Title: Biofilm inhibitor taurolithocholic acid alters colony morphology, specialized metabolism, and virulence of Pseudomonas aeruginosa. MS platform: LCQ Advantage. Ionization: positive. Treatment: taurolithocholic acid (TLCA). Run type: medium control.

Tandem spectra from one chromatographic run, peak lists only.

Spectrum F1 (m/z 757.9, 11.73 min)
266.6 ... 5, 280.7 ... 6, 282.4 ... 8, 284.6 ... 8, 297.1 ... 5
298.4 ... 100, 312.4 ... 5, 344.5 ... 4, 354.8 ... 14, 358.4 ... 20
414.7 ... 9, 428.8 ... 44, 502.7 ... 53, 757.6 ... 8

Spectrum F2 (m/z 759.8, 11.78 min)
282.4 ... 10, 297.5 ... 13, 298.5 ... 100, 299.6 ... 49, 300.5 ... 15
356.2 ... 8, 358.4 ... 13, 359.4 ... 8, 428.8 ... 36, 429.8 ... 32
502.7 ... 45, 503.7 ... 71, 504.7 ... 18, 741.5 ... 11

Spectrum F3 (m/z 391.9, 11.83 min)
112.6 ... 5, 148.9 ... 65, 149.8 ... 1, 166.6 ... 30, 180.7 ... 1
258.1 ... 1, 258.9 ... 2, 259.8 ... 13, 260.5 ... 42, 277.7 ... 2
278.6 ... 100, 279.6 ... 2

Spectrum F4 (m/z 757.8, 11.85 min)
266.8 ... 12, 280.7 ... 16, 282.4 ... 12, 297.2 ... 5, 298.4 ... 100
342.2 ... 11, 344.4 ... 5, 354.8 ... 9, 358.1 ... 31, 358.8 ... 5
414.7 ... 11, 428.7 ... 43, 502.7 ... 74, 758.0 ... 8

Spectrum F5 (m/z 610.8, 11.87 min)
237.9 ... 2, 238.5 ... 3, 284.5 ... 3, 298.5 ... 10, 299.6 ... 3
354.8 ... 100, 355.8 ... 35, 370.5 ... 14, 371.9 ... 7, 576.6 ... 5
577.4 ... 6, 592.6 ... 6, 593.8 ... 4, 609.1 ... 4

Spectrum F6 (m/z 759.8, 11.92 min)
297.8 ... 8, 298.6 ... 99, 299.5 ... 46, 300.5 ... 12, 355.7 ... 9
358.1 ... 15, 359.1 ... 21, 414.7 ... 9, 428.8 ... 32, 429.7 ... 45
502.7 ... 55, 503.7 ... 100, 504.7 ... 13, 741.7 ... 17

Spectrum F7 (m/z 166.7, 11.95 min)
83.9 ... 2, 104.9 ... 8, 106.9 ... 6, 120.8 ... 6, 122.6 ... 2
124.8 ... 4, 134.2 ... 7, 137.2 ... 2, 138.7 ... 14, 148.0 ... 9
148.8 ... 48, 149.6 ... 4, 152.5 ... 6, 166.8 ... 100

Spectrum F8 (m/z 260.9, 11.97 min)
94.7 ... 1, 135.8 ... 5, 168.9 ... 1, 196.6 ... 2, 213.1 ... 2
214.9 ... 2, 215.6 ... 1, 224.4 ... 2, 228.8 ... 2, 232.9 ... 6
241.9 ... 2, 242.6 ... 27, 243.5 ... 4, 260.9 ... 100

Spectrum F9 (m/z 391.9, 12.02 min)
112.6 ... 6, 148.9 ... 79, 149.9 ... 3, 166.6 ... 31, 256.8 ... 1
258.7 ... 5, 259.5 ... 6, 260.4 ... 52, 277.5 ... 1, 278.7 ... 100
279.7 ... 3

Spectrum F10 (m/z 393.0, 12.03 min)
112.8 ... 8, 148.9 ... 78, 149.9 ... 55, 166.7 ... 37, 167.7 ... 17
168.5 ... 5, 259.1 ... 6, 259.9 ... 15, 260.6 ... 41, 261.5 ... 47
278.6 ... 45, 279.6 ... 100, 280.8 ... 15, 387.1 ... 13

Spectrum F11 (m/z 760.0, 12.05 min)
297.6 ... 12, 298.5 ... 100, 299.6 ... 52, 300.6 ... 19, 354.6 ... 10
358.6 ... 18, 359.5 ... 11, 428.9 ... 37, 429.8 ... 29, 430.7 ... 13
502.6 ... 40, 503.7 ... 68, 504.8 ... 33, 741.5 ... 20

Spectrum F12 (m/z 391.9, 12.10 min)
111.4 ... 1, 112.5 ... 6, 148.8 ... 59, 166.7 ... 27, 180.8 ... 2
258.1 ... 2, 259.0 ... 2, 259.7 ... 9, 260.4 ... 40, 276.4 ... 1
277.7 ... 2, 278.6 ... 100, 279.8 ... 2, 390.1 ... 2
